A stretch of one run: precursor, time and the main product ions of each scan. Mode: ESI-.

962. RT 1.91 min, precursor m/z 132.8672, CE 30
132.867:1000, 96.969:172, 115.003:51,
105.079:31, 107.892:28, 86.876:28,
83.920:24

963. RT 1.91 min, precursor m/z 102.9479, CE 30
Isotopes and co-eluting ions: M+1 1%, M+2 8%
87.924:1000, 67.115:214, 87.289:198,
66.634:189, 63.925:186, 58.809:170,
55.167:164, 53.102:163

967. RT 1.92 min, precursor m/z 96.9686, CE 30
78.958:1000, 96.968:120, 79.956:30

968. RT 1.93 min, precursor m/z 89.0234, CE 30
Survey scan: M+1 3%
89.023:1000, 71.013:47, 82.439:21

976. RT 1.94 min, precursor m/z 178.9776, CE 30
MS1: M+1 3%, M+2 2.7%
134.987:1000, 90.997:658, 178.977:116

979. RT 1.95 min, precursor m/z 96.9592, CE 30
78.958:1000, 96.959:600, 79.956:39

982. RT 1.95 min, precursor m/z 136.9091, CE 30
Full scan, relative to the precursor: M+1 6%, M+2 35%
92.919:1000, 93.034:141, 87.924:41,
69.096:26, 101.954:25, 128.036:25,
58.063:20

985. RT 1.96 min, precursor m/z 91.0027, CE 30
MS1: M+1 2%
70.263:1000, 50.036:955, 81.895:928,
65.968:888, 51.800:863, 63.180:857

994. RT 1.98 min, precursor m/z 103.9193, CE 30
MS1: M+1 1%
103.919:1000, 87.924:48, 82.991:35,
53.954:27

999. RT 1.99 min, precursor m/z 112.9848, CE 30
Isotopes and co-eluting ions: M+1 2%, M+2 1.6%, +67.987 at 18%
68.995:1000, 112.985:36

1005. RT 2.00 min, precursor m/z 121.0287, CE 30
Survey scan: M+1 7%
121.029:1000, 61.987:45, 93.033:37,
106.957:31, 51.012:29

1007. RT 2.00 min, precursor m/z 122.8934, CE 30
78.997:1000, 122.894:975, 95.013:308,
94.992:282, 76.988:137

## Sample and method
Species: Homo sapiens
Instrument: Thermo Q Exactive Orbitrap
Run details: strain: T24 bladder cancer cell line; method: negative mode, reversed phase; time: 24 h; material: cultured cells; treatment: normoxia (control); chromatography: Reversed phase; Acquity UPLC HSS T3 (150 x 2.1mm,1.8um)
Project: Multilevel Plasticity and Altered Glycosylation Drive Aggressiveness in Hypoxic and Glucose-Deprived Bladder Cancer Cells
